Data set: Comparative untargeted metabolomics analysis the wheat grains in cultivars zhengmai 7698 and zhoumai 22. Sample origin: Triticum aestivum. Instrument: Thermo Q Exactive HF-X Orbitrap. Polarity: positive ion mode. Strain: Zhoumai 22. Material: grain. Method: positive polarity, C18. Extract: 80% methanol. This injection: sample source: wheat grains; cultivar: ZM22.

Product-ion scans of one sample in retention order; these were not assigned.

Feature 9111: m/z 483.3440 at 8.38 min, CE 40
483.3448[100], 451.3227[3], 423.2084[7], 370.0551[3], 300.9472[5], 288.9219[4], 278.8936[3], 215.0769[6], 215.0512[20], 181.0473[32], 155.9732[3], 90.9769[7]

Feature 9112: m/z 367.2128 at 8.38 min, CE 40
354.2036[10], 353.2000[96], 336.1925[10], 335.1895[100], 317.1776[6], 305.1786[5], 300.9724[4], 253.1109[5], 231.0909[6], 229.0757[5], 215.0527[13], 213.0802[12], 110.9756[4], 56.9656[17]

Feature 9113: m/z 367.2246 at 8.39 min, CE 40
367.2249[96], 354.2036[10], 353.2001[99], 336.1910[11], 335.1896[100], 321.2285[4], 317.1786[4], 253.1125[4], 231.0913[6], 229.0758[6], 213.0797[10], 199.0650[5], 56.9656[15]

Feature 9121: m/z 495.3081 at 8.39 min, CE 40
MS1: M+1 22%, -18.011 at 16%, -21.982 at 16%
495.3046[100], 427.1723[2], 300.9569[4], 272.3025[1], 270.9545[1], 247.0502[2], 184.0730[4], 104.1067[2], 102.1276[1], 90.9766[4], 81.0586[1], 76.9422[1], 55.0351[3], 55.0322[2]

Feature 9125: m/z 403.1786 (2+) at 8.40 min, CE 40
403.1791[100], 357.1712[4], 353.2007[7], 335.1905[7], 334.9134[9], 322.6555[19], 322.1537[48], 319.1945[5], 313.1484[9], 288.9221[6], 274.2141[5], 214.6421[8], 214.6039[9], 170.9974[7], 158.9973[5], 110.9753[4], 98.9758[9], 95.0861[6], 90.9771[12], 81.0705[8], 69.0707[6], 67.0550[6]

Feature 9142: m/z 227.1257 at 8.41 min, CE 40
227.1254[13], 158.9642[19], 90.9770[100]

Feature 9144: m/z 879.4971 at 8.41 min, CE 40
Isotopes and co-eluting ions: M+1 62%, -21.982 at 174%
879.4955[40], 461.2038[6], 305.0008[6], 300.9739[5], 286.9903[100], 268.9790[5], 215.0725[11], 215.0463[9], 124.9375[4]

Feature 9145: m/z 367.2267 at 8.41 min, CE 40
367.2227[57], 354.2025[6], 353.1997[94], 336.1921[11], 335.1893[100], 335.1433[4], 317.1783[4], 231.0909[7], 229.0758[7], 215.8647[15], 213.0802[14], 199.0652[4], 110.9756[4], 56.9655[14]

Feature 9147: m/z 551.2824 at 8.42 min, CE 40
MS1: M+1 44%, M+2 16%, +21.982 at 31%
551.2866[100], 505.2674[3], 459.1931[3], 375.2502[2], 300.9724[4], 288.9224[5], 216.9863[3], 198.9744[39], 124.9380[5], 90.9771[7], 81.0709[2], 80.9483[3], 57.0705[3]

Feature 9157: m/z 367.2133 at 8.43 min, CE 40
354.2015[10], 353.2001[79], 336.1912[9], 335.1893[100], 335.1431[4], 323.1899[4], 317.1781[4], 300.9583[8], 231.0908[7], 229.0739[7], 214.1643[33], 213.0801[11], 110.9757[5], 90.9771[5], 56.9656[13]

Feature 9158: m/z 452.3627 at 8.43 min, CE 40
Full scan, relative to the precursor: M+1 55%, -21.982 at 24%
428.7382[15], 368.4213[16], 317.1765[23], 316.1964[33], 300.9525[23], 228.9779[21], 214.2025[22], 214.1639[100], 214.1238[45], 214.0905[16], 210.9671[21], 186.0651[17], 172.9525[41], 154.9415[44], 136.9309[44], 112.9973[15], 86.0967[24], 64.9780[26], 56.9655[16], 55.9410[14]

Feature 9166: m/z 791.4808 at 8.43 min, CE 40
629.3375[4], 461.2043[5], 217.0822[12], 216.9869[6], 198.9745[100], 176.9931[7], 124.9379[8]

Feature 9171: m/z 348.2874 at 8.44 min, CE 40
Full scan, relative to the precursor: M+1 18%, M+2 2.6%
348.2874[100], 317.1789[1], 302.2464[1], 300.9748[1], 82.9455[1]

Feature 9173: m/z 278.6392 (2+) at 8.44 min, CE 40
317.1786[74], 278.6390[100], 250.9387[30], 240.0993[62], 232.9282[70], 219.0567[36], 201.0464[37], 184.0734[38], 158.9277[30], 157.5373[30], 149.0233[47], 148.5320[18], 129.5244[36], 125.0000[25], 109.1014[25], 104.1073[21], 95.0860[46], 86.0970[32], 84.9602[22], 81.0704[52], 80.9484[35], 67.0549[41]

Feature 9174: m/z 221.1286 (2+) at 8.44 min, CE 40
221.1286[100], 90.9770[83], 58.0658[22]

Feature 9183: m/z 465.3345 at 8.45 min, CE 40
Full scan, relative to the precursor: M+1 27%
465.3307[100], 448.0865[2], 317.2454[3], 301.0605[2], 300.9655[4], 232.9297[1], 227.0414[2], 214.1319[1], 214.1034[1], 214.0650[8], 214.0260[4], 213.9957[2], 154.9419[1], 135.0030[1], 106.1365[1], 98.8673[1], 90.9770[1], 89.9750[1], 86.0966[1], 84.9603[2], 79.8704[1], 64.9780[2]

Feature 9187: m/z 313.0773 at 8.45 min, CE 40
300.0623[14], 299.2577[6], 299.0617[100], 297.0464[6], 283.0302[24], 281.0511[11], 266.9994[18], 265.0204[5], 214.2203[7], 95.0860[4], 73.0475[8], 57.0707[4]

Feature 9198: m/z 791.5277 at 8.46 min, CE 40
461.2029[4], 300.9749[5], 216.9861[6], 214.2492[13], 198.9744[100], 176.9932[5], 124.9380[9]

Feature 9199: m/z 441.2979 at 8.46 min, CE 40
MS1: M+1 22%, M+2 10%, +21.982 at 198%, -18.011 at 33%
441.2951[100], 423.3279[4], 300.9753[4], 217.1173[2], 184.0746[3], 173.1325[2], 149.1323[3], 137.1321[2], 135.1165[2], 121.1005[3], 119.0852[3], 109.1011[6], 107.0853[6], 105.0697[3], 98.9647[2], 95.0855[8], 93.0699[3], 90.9769[5], 81.0700[6], 69.0703[4], 67.0548[3]

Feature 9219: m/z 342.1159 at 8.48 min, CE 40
342.1159[100], 328.1882[1], 324.2007[1], 311.1870[1], 310.1773[2], 300.9671[2], 283.2633[1], 274.2137[5], 221.8991[1], 216.0955[6], 181.0502[1], 111.8651[1], 90.9771[5], 84.9602[1], 76.0011[1], 73.0471[1], 70.9811[1], 62.9823[1], 60.9813[1], 57.0705[1]

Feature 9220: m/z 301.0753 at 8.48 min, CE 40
301.0796[100], 255.2110[4], 245.0785[9], 214.9106[7], 214.8844[16]

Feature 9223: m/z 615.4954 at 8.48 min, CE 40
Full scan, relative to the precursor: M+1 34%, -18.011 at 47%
615.4938[100], 300.9850[12], 300.9414[9], 95.0855[4], 55.0479[3]

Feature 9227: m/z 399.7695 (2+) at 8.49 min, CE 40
504.3445[6], 479.3329[30], 478.3291[89], 419.2556[7], 353.2358[11], 340.2242[17], 339.2208[100], 338.2079[9], 337.2046[10], 322.2134[11], 321.2102[67], 320.1982[11], 319.1942[13], 313.2048[15], 300.9832[5], 184.0740[8], 163.0156[22], 125.0001[20], 86.0970[57], 81.0705[5], 71.0737[9], 56.9656[19]

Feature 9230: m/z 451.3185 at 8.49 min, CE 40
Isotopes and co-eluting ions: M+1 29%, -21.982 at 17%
451.3194[100], 315.1904[7], 300.9754[3], 99.9492[2], 64.9780[3], 54.0544[1]

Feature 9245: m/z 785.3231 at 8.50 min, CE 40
185.0771[6], 184.0735[100], 125.0000[17], 86.0970[20]

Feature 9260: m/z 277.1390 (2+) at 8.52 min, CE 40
293.0547[6], 277.1379[100], 215.1664[4], 196.1118[8], 191.0233[4], 158.9966[4], 156.0362[7], 149.0122[21], 147.0309[14], 131.0017[26], 121.1016[5], 112.9914[5], 107.0859[5], 98.9759[5], 95.0860[8], 93.0704[11], 81.0705[9], 79.0549[8], 69.0706[4], 67.0549[9], 56.9656[5], 55.0551[4]

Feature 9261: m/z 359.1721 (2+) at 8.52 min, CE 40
359.1717[100], 319.1943[3], 293.0544[5], 278.6474[4], 278.1455[14], 228.0571[6], 214.3027[4], 191.0233[3], 170.9967[2], 158.9963[6], 156.0361[13], 149.0121[7], 147.0307[19], 131.0016[13], 112.9911[2], 98.9757[4], 97.0288[4], 95.0861[3], 81.0704[4], 73.0290[3], 69.0705[3], 67.0549[4]

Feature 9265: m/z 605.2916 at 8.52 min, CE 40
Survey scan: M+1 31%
537.3066[100], 315.7935[10], 300.9853[32], 300.9421[38], 210.8486[10], 167.1772[9], 139.9657[9], 116.9100[9], 91.1128[10]

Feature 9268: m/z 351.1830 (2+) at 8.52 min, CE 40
351.1820[100], 337.2047[76], 321.2279[31], 319.1939[97], 303.2176[18], 282.9050[38], 270.6584[24], 270.1571[59], 220.9354[14], 175.0453[13], 143.0191[13], 139.0420[16], 133.0348[27], 97.0289[16], 91.0395[15], 90.9772[59], 85.0290[13], 81.0705[16], 69.0706[20], 67.0550[15], 61.0292[16], 55.0550[13]

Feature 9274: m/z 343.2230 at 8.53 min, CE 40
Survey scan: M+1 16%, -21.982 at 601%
343.2218[100], 329.2697[1], 329.1985[2], 325.2056[1], 314.0514[1], 311.1881[6], 300.9636[2], 293.1783[2], 275.2182[1], 240.2326[2], 214.9812[10], 191.9652[1], 181.0499[2], 131.1054[1], 95.0856[1], 90.9770[2], 84.9602[1], 81.0709[1], 56.9655[2]

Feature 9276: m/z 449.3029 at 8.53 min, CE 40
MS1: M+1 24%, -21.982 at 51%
449.3022[100], 300.9580[5], 245.1510[1], 232.9762[1], 213.9834[2], 213.9582[15], 184.0791[1], 104.8828[1], 96.8874[1], 90.9771[3]

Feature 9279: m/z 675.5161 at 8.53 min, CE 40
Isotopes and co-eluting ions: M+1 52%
675.5171[100], 513.3043[8], 393.2596[2], 337.2348[7], 301.0085[3], 300.9927[4], 300.9504[5], 270.0331[2], 75.0585[3], 75.0545[4]

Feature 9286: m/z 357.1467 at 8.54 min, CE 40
357.1475[100], 339.3444[3], 338.3413[4], 321.2389[4], 311.1892[5], 288.9221[41], 287.0074[6], 270.9765[3], 220.9348[34], 217.9224[9], 91.0580[11], 90.9772[62], 73.0474[10]

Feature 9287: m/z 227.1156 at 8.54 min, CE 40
158.9641[18], 90.9770[100]

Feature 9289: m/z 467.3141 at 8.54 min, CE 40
453.3603[37], 435.3521[45], 370.1160[14], 330.9090[37], 300.9655[70], 262.9232[100], 245.1476[17], 219.2117[12], 194.9362[55], 184.0741[34], 90.9775[14], 64.9781[99], 59.9630[13], 51.9288[23], 51.9258[41], 51.9244[23], 51.9219[30]

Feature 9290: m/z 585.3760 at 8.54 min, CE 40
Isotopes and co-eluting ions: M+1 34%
585.3766[100], 553.3864[1], 524.2573[1], 381.1233[10], 354.9063[1], 313.1361[2], 303.1988[2], 301.0114[1], 300.9523[3], 245.1487[8], 226.9524[4], 198.9759[1], 158.9647[2], 121.9001[1], 90.9773[8], 65.0431[2], 65.0391[3], 64.9780[1]

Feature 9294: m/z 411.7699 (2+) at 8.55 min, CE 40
505.3478[21], 504.3443[75], 503.3314[19], 502.3290[65], 353.2350[8], 351.2206[9], 340.2240[15], 339.2206[85], 338.2084[12], 337.2049[75], 322.2138[10], 321.2101[55], 320.1979[20], 319.1942[100], 216.0511[9], 184.0734[11], 163.0156[28], 124.9999[25], 86.0969[74], 81.0704[8], 71.0737[12], 67.0549[8]

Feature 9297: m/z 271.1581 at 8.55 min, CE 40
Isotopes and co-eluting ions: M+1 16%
271.1573[7], 258.1463[7], 257.1423[100], 257.0334[6], 239.1327[11], 135.0030[20], 71.9525[7], 56.9655[36]

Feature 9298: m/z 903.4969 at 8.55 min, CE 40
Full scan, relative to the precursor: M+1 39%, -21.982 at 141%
903.4927[45], 709.3335[8], 461.2039[5], 305.0001[6], 300.9684[22], 286.9902[100], 286.9540[5], 268.9793[5], 124.9377[6]

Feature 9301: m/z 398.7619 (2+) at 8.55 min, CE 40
479.3312[13], 478.3294[100], 419.2566[8], 339.2206[59], 338.2082[9], 337.2048[51], 321.2101[36], 320.1964[11], 319.1942[65], 313.2056[16], 262.9224[19], 214.6559[6], 194.9354[10], 184.0732[8], 163.0154[22], 125.0001[18], 95.0861[6], 86.0970[57], 71.0737[8], 64.9781[16], 57.0707[5], 56.9656[17]

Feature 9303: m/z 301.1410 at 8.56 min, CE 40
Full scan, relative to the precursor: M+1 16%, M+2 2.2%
301.1408[100], 245.0787[2]

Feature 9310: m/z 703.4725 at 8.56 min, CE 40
542.3258[7], 541.3240[100], 540.3232[39], 539.3143[16], 422.1317[4], 367.1092[12], 366.1077[9], 365.1027[11], 300.9825[5], 300.9470[10], 260.0826[7], 216.2550[31], 216.2299[6], 204.0566[6], 203.0521[11], 190.0847[4], 185.0429[6]

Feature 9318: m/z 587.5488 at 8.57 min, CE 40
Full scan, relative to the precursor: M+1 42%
587.5487[100], 582.1202[1], 530.6056[1], 520.2389[4], 493.6700[1], 459.1896[3], 300.9795[4], 214.2619[5], 214.2357[14], 184.0738[1], 133.0843[1], 126.8718[1], 90.9768[1], 64.9783[1]

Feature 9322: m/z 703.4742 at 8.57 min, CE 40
583.2863[4], 542.3278[7], 541.3254[100], 540.3246[40], 539.3175[18], 423.1339[5], 367.1088[10], 366.1058[6], 365.1022[13], 349.0984[4], 300.9534[20], 260.0804[5], 259.0773[7], 203.0520[13]

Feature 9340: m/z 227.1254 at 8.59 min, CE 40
227.1237[12], 158.9641[19], 90.9770[100]

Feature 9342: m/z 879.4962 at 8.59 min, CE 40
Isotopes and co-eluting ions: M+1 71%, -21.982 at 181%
879.4970[35], 461.2025[7], 305.0016[4], 300.9741[6], 286.9903[100], 268.9797[6], 124.9373[5]

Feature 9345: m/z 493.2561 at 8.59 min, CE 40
493.2563[100], 463.3002[4], 461.2862[10], 357.1461[5], 300.9620[5], 288.9221[91], 288.8857[4], 220.9347[37], 213.8977[4], 213.8599[14], 213.8210[6], 90.9772[77]

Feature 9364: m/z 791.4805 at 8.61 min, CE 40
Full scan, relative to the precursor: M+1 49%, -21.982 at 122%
461.2042[5], 300.9500[5], 216.9850[7], 214.0396[20], 198.9743[100], 195.0035[4], 176.9922[6], 124.9378[8]

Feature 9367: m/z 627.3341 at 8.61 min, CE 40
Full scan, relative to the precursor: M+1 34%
627.3312[100], 492.3524[2], 465.2829[27], 438.0450[3], 404.4245[2], 300.9807[4], 300.9405[3], 244.2122[2], 243.8534[3], 240.2131[2], 203.0536[11], 192.0940[2], 185.0421[6], 98.9103[3]

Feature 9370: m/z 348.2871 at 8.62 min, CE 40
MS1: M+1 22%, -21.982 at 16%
348.2898[100], 335.1891[1], 317.2107[2], 317.1738[2], 300.9659[3], 189.1179[1], 179.1443[2], 136.0617[2], 123.0805[3], 109.1008[1], 109.0650[1], 95.0861[1], 82.9454[1]

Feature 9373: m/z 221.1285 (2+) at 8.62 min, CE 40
221.1287[100], 90.9771[82], 58.0659[20]

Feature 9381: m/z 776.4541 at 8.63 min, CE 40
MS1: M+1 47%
776.4515[89], 473.1992[85], 471.1814[35], 455.1907[46], 453.1711[46], 440.1754[10], 337.2032[29], 319.1932[30], 317.1798[22], 300.9768[19], 300.9445[10], 228.9784[37], 220.7424[10], 210.9684[57], 184.0750[20], 172.9525[40], 154.9421[86], 136.9312[100]

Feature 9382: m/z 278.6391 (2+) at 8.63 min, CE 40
317.1790[23], 278.6393[100], 269.6346[12], 250.9389[16], 240.0995[18], 232.9284[37], 219.0572[23], 214.3067[13], 201.0468[23], 184.0736[34], 158.9279[18], 157.5376[33], 149.0235[23], 148.5323[22], 138.5297[18], 129.5245[33], 112.9915[14], 104.1074[27], 86.0970[15], 84.9602[12], 80.9485[19], 67.0549[12]

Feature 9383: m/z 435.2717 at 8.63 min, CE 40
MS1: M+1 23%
435.2714[100], 412.2085[3], 336.8038[1], 300.9614[6], 280.9540[1], 179.8506[1], 64.9777[1]

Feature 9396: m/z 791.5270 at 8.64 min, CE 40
461.2037[4], 300.9543[7], 216.9851[6], 198.9745[100], 176.9922[5], 124.9377[10]

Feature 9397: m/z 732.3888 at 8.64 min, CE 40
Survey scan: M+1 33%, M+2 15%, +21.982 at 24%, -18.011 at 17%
439.2642[62], 300.9709[85], 300.9345[40], 206.0627[50], 183.0476[41], 147.9489[44], 81.0703[100]

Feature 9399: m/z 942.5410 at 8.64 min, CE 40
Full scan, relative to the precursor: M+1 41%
806.5588[100], 747.4912[53], 697.3146[39], 596.7431[38], 300.9718[92], 254.2935[31], 226.9756[33], 146.9815[53], 134.0264[30], 102.8692[29]

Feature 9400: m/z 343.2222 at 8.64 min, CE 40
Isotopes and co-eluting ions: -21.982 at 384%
343.2223[100], 312.1853[4], 300.9560[2], 284.1889[1], 240.2329[4], 239.7264[1], 181.0495[4], 128.0143[1], 90.9769[2], 86.0656[1], 86.0607[2], 84.9601[2], 62.9823[1], 56.0545[1]

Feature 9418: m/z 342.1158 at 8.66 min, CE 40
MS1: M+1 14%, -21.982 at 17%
342.1159[100], 300.9501[1], 215.8884[2], 215.8619[3], 181.0506[1], 90.9774[2]

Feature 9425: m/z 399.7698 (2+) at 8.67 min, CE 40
504.3449[6], 479.3319[27], 478.3289[94], 419.2558[6], 353.2371[8], 340.2235[15], 339.2204[100], 338.2059[7], 337.2045[8], 322.2142[10], 321.2099[66], 320.1964[10], 319.1908[11], 313.2048[16], 213.7724[25], 184.0734[9], 163.0153[22], 142.9385[33], 125.0000[18], 86.0969[53], 71.0735[9], 56.9655[23]
